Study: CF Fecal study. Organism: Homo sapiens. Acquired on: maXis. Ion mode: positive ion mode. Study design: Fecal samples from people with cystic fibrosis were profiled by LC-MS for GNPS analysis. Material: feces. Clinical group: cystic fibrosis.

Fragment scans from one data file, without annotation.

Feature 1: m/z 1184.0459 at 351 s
117.0860:178 124.0809:121 133.0827:999 134.0875:138 155.0951:150 159.1000:120 166.0853:134 168.1016:183 175.0928:137 177.1078:769 188.1020:96 199.1175:110 212.1298:110 221.1342:481 243.1480:110 265.1619:126 291.1710:106 309.1855:92 327.1959:92 371.2123:107 485.2859:90 1184.0450:307

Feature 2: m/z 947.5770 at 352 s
102.0664:156 117.0889:96 124.0783:322 133.0842:999 134.0847:61 146.0906:164 155.0956:282 159.0987:137 166.0845:55 168.1045:120 175.0931:97 177.1104:593 178.1131:70 190.1142:61 199.1212:240 212.1281:65 219.1201:87 221.1348:286 243.1469:82 265.1627:89 309.1846:78 947.5764:380

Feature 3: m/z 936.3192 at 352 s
102.0655:61 113.0570:56 117.0902:66 124.0771:206 131.0680:66 133.0842:999 134.0871:66 146.0904:276 155.0979:203 166.0840:70 168.1029:126 177.1087:619 178.1115:75 199.1235:104 201.1095:71 210.1135:64 219.1202:90 221.1341:180 256.1583:60 353.2124:91 397.2370:56 936.3209:321

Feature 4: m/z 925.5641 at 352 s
102.0658:159 113.0570:84 115.0741:64 124.0778:292 131.0675:134 133.0832:999 146.0909:312 155.0947:207 159.0964:121 166.0862:98 168.1040:112 175.0931:113 177.1085:825 178.1132:71 190.1169:123 199.1220:175 221.1339:156 243.1471:137 245.1331:111 265.1587:162 923.0205:64 925.5695:480

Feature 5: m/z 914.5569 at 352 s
102.0649:203 113.0591:94 117.0880:115 124.0773:268 131.0664:84 133.0831:999 134.0875:148 146.0914:295 155.0954:356 157.0885:72 159.0946:112 168.1048:159 169.1159:72 175.0939:144 177.1091:743 190.1167:123 199.1219:246 221.1335:315 309.1816:74 353.2106:72 910.3000:73 914.5607:458

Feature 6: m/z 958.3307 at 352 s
102.0650:188 117.0900:62 124.0785:175 131.0662:112 133.0831:970 134.0881:87 146.0909:201 155.0954:201 159.0979:62 166.0839:73 168.1042:99 175.0928:126 177.1088:999 190.1197:78 199.1209:134 212.1322:64 219.1191:86 221.1348:276 243.1474:104 265.1626:89 353.2099:83 958.3314:464

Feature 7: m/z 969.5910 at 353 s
102.0657:254 113.0586:125 117.0887:132 124.0791:165 131.0688:127 133.0839:999 134.0880:127 146.0909:187 155.0972:225 159.0980:120 161.1166:68 168.1030:112 175.0959:185 177.1101:912 178.1160:65 190.1164:106 199.1217:233 221.1346:276 243.1482:102 265.1621:122 309.1897:106 969.6027:248

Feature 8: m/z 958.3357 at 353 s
102.0656:205 113.0572:145 117.0893:127 124.0772:190 131.0669:306 133.0837:999 134.0869:107 144.0735:101 146.0907:154 155.0970:419 166.0863:122 168.1035:111 175.0938:133 177.1100:730 178.1102:104 190.1168:123 199.1218:305 212.1294:92 221.1351:435 243.1485:166 265.1638:178 958.3422:257

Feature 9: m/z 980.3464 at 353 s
102.0672:130 117.0898:76 124.0801:148 133.0837:999 134.0872:81 146.0903:196 155.0967:210 159.0990:85 168.1045:79 175.0932:76 177.1094:651 178.1108:72 188.0996:70 190.1178:60 199.1224:182 212.1309:73 221.1349:290 243.1487:99 265.1629:82 309.1872:82 397.2289:66 980.3524:184

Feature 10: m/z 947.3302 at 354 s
102.0660:138 113.0570:83 124.0780:264 131.0689:86 133.0845:999 146.0909:177 155.0964:157 159.0996:85 166.0856:108 168.1047:206 169.1051:91 175.0954:158 177.1095:786 178.1138:97 199.1222:155 212.1283:91 219.1212:86 221.1355:319 243.1427:94 265.1604:158 943.0574:89 947.3323:190

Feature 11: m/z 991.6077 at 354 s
102.0665:183 113.0612:90 117.0910:100 124.0778:302 131.0697:116 133.0846:999 146.0910:308 155.0975:213 168.1041:63 175.0976:119 177.1097:691 178.1110:70 190.1175:154 199.1223:168 219.1170:74 221.1355:215 243.1493:155 265.1648:90 309.1856:78 353.2148:72 398.2442:65 991.6100:201

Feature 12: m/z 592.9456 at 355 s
102.0665:448 117.0910:68 124.0793:272 133.0855:999 146.0927:209 155.0976:193 168.1056:139 175.0945:96 177.1115:787 190.1193:96 199.1241:239 221.1371:448 243.1496:201 256.1601:67 265.1641:216 295.6903:92 300.1888:80 305.8642:70 309.1912:139 314.8638:91 353.2144:73 415.2531:77

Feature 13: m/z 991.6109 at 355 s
102.0664:114 115.0771:112 117.0888:60 124.0779:238 131.0688:83 133.0848:999 134.0858:64 146.0924:125 155.0970:119 157.0823:115 159.1008:66 168.1076:111 175.0969:64 177.1107:514 188.1033:74 190.1197:126 199.1251:62 212.1338:115 219.1225:72 221.1342:252 243.1468:115 265.1631:144

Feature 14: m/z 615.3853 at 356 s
102.0673:590 117.0896:77 124.0799:573 133.0858:999 146.0922:228 155.0979:196 168.1051:79 175.0958:66 177.1112:583 178.1139:68 190.1179:72 199.1245:153 221.1371:294 243.1493:136 265.1630:142 309.1901:70 317.7016:72 610.0464:85 612.7181:85 612.8830:130 613.0502:120 613.3799:89

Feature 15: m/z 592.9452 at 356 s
102.0664:403 117.0895:90 124.0794:320 133.0849:999 146.0926:238 155.0971:244 168.1048:144 177.1111:832 178.1138:92 190.1188:97 199.1239:217 221.1373:644 243.1497:419 265.1617:272 271.1742:98 291.1898:90 295.6886:139 300.1892:101 309.1895:126 315.2005:95 317.6999:94 353.2173:121

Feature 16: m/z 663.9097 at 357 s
102.0663:486 124.0790:421 133.0849:999 146.0933:247 155.0970:215 168.1048:240 177.1107:882 178.1159:99 190.1185:106 199.1248:335 221.1369:709 243.1501:235 265.1628:247 270.8374:107 287.1784:93 295.6864:150 300.1896:120 305.8675:100 309.1892:120 317.7009:104 379.2389:95 397.2417:98

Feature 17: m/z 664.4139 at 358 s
102.0670:464 113.0604:48 117.0887:72 124.0797:487 131.0695:66 133.0852:999 134.0888:85 144.0762:63 146.0931:277 155.0979:194 168.1057:105 175.0964:53 177.1111:508 178.1133:74 199.1235:118 221.1380:171 265.1641:132 661.2365:50 661.4090:117 661.7438:52 662.0682:63 664.4131:225

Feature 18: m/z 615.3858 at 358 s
102.0665:550 117.0895:127 124.0796:435 131.0688:97 133.0849:999 134.0872:111 146.0915:280 155.0975:219 168.1048:78 177.1112:674 190.1183:85 199.1239:162 221.1376:344 243.1495:171 265.1644:145 309.1878:119 317.7032:78 609.8776:75 612.7139:93 613.0532:69 613.3838:99 613.5310:103

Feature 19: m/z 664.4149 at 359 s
102.0665:430 117.0894:56 124.0794:439 133.0856:999 134.0880:75 146.0930:283 155.0983:199 168.1054:107 177.1109:481 178.1148:46 190.1182:55 199.1250:80 221.1369:185 243.1501:40 265.1629:56 295.6890:48 421.0200:46 659.9821:54 661.2377:45 661.4103:87 661.5760:52 664.4141:100

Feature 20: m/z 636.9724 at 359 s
102.0661:308 117.0899:130 124.0791:464 133.0853:999 146.0925:281 155.0981:227 168.1045:122 177.1115:943 178.1154:152 199.1238:241 221.1366:759 243.1510:319 250.1565:105 252.1655:182 265.1634:273 270.8386:112 274.1772:121 295.6875:263 300.1914:179 309.1896:141 353.2144:184 397.2410:121

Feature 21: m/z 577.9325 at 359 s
102.0661:358 117.0909:118 124.0797:281 133.0845:999 146.0920:305 155.0972:268 168.1069:209 177.1115:866 190.1207:189 199.1239:320 219.1203:121 221.1372:615 234.1457:121 243.1494:365 265.1628:256 270.8388:129 285.8451:98 287.1719:148 300.1872:120 309.1897:168 317.7035:98 339.7191:131

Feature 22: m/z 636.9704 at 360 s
102.0673:727 117.0908:99 124.0808:348 133.0858:999 146.0932:187 155.0978:204 177.1115:726 190.1193:109 199.1236:270 221.1380:447 243.1494:292 252.1653:99 265.1639:300 274.1817:113 295.6925:105 309.1906:120 314.8658:91 317.7018:142 320.8770:101 353.2188:133 358.8872:92 459.2741:108

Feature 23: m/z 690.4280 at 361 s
102.0665:370 124.0802:413 133.0856:999 134.0885:78 146.0926:440 155.0992:151 168.1057:218 177.1110:532 199.1228:184 221.1359:192 265.1665:91 274.1802:93 300.1902:98 309.1957:85 339.7182:115 683.4137:140 686.1024:85 686.2570:146 686.4403:162 686.5939:134 687.4235:110 687.8339:99

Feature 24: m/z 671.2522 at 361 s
102.0677:273 124.0798:228 133.0854:999 134.0912:139 146.0927:374 155.0981:165 168.1046:264 177.1117:820 190.1197:211 199.1245:378 221.1375:749 243.1511:193 265.1631:241 270.8369:167 285.8438:108 295.6900:150 305.8656:140 309.1935:180 335.2107:130 344.2122:135 353.2189:108 397.2421:137

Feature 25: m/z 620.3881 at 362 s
102.0671:380 117.0894:110 124.0797:519 133.0856:999 144.0797:140 146.0932:191 155.0980:298 177.1109:688 199.1243:154 212.1283:135 221.1393:372 243.1496:108 265.1639:179 274.1805:118 291.1903:95 364.9034:97 390.0479:95 443.0260:101 613.3889:101 613.6655:96 613.8135:127 615.9579:103

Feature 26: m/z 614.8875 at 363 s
102.0666:375 124.0789:415 131.0695:141 133.0855:999 144.0749:110 146.0929:342 155.0983:266 168.1072:106 177.1115:722 199.1254:237 221.1376:269 243.1533:174 265.1641:180 305.8643:96 309.1948:133 317.7070:94 339.9636:91 353.2106:119 372.7366:93 438.1139:101 612.5514:116 612.7136:141

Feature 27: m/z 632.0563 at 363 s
102.0661:514 124.0800:757 133.0855:999 134.0898:121 146.0936:345 155.0977:323 159.1018:111 168.1071:112 177.1117:870 199.1234:205 221.1387:422 243.1514:196 265.1650:390 295.6912:123 300.1960:154 306.2002:131 309.1866:194 339.7101:230 433.8705:112 627.5635:126 628.6851:120 630.4001:164

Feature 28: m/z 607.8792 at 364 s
102.0679:529 115.0749:106 117.0890:166 124.0788:343 131.0691:95 133.0852:999 146.0934:227 155.0988:162 166.0875:102 177.1114:782 199.1240:180 221.1378:439 243.1502:195 256.1633:108 265.1628:246 300.1942:96 309.1930:149 314.8625:94 344.2168:116 345.8227:109 349.8930:103 397.2395:114

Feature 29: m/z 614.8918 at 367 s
102.0674:321 117.0907:89 124.0791:427 131.0690:54 133.0854:999 146.0901:241 155.0997:146 168.1039:112 177.1116:381 190.1215:85 199.1224:145 221.1385:115 243.1525:112 265.1674:87 274.1791:52 287.1826:57 300.8509:70 307.1951:70 327.2008:60 397.2415:83 405.7613:53 487.5567:66

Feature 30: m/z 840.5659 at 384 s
355.2645:67 356.2689:88 373.2757:45 375.2886:44 429.2581:52 431.2774:999 432.2803:345 433.2842:76 840.5651:166

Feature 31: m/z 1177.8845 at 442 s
339.2682:87 357.2789:999 358.2804:319 359.2831:61 375.2900:170 376.2925:47 785.5903:651 786.5940:230 787.6029:95

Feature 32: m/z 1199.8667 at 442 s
415.2827:999 416.2853:314 417.2888:45 433.2899:96 434.2870:42 807.5734:659 808.5798:394 809.5789:152 810.5870:45

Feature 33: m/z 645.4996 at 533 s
345.2363:999 346.2397:229 627.4715:45

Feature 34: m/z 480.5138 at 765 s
228.2300:50 256.2634:110 257.2666:69 284.2992:72 480.5145:999
